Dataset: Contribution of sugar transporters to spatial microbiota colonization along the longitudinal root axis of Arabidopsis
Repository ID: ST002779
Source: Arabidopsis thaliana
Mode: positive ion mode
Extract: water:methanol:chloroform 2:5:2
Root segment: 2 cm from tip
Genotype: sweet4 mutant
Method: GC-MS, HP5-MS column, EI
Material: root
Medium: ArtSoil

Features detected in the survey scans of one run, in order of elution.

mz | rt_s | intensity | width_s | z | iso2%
221.1 | 567 | 1.1e4 | 2 | 1 | 15
281.0 | 567 | 6.4e3 | 2 | 1 | 19
355.0 | 567 | 5.0e3 | 2 | - | -
443.1 | 567 | 3.8e3 | 2 | - | -
356.0 | 567 | 2.2e3 | 1 | - | -
444.2 | 567 | 2.1e3 | 2 | - | -
129.0 | 567 | 2.3e3 | 2 | - | -
267.9 | 567 | 1.8e3 | 2 | - | -
268.9 | 567 | 1.7e3 | 2 | 1 | -
217.1 | 568 | 2.8e3 | 1 | 1 | -
225.1 | 569 | 1.7e3 | 2 | - | -
132.0 | 570 | 1.0e4 | 2 | - | -
61.0 | 570 | 1.9e3 | 2 | - | -
81.1 | 571 | 7.8e3 | 1 | - | -
171.1 | 571 | 2.8e3 | 2 | - | -
159.0 | 571 | 2.2e3 | 2 | - | -
143.0 | 571 | 2.2e3 | 2 | - | -
141.1 | 571 | 2.1e3 | 2 | - | -
187.1 | 571 | 2.0e3 | 2 | - | -
95.1 | 571 | 1.6e4 | 2 | - | -
110.1 | 571 | 1.5e4 | 2 | - | -
96.1 | 571 | 1.4e4 | 2 | - | -
82.1 | 571 | 1.2e4 | 1 | - | -
67.0 | 571 | 8.0e3 | 2 | - | -
157.1 | 571 | 7.2e3 | 2 | 1 | -
86.1 | 571 | 5.2e3 | 2 | - | -
101.0 | 571 | 2.0e3 | 2 | - | -
100.0 | 571 | 1.9e3 | 2 | - | -
185.1 | 571 | 1.8e3 | 2 | - | -
153.1 | 571 | 2.5e3 | 1 | - | -
155.1 | 571 | 1.7e3 | 2 | - | -
256.1 | 573 | 8.0e3 | 1 | 1 | 10
255.0 | 573 | 3.2e3 | 1 | - | -
182.0 | 573 | 1.7e3 | 1 | - | -
151.0 | 576 | 2.7e3 | 2 | 1 | -
119.0 | 576 | 1.3e4 | 2 | 1 | 5
91.0 | 576 | 4.7e3 | 2 | - | -
208.1 | 576 | 5.9e3 | 2 | 1 | -
202.1 | 576 | 5.0e3 | 1 | - | -
142.0 | 576 | 3.5e3 | 1 | - | -
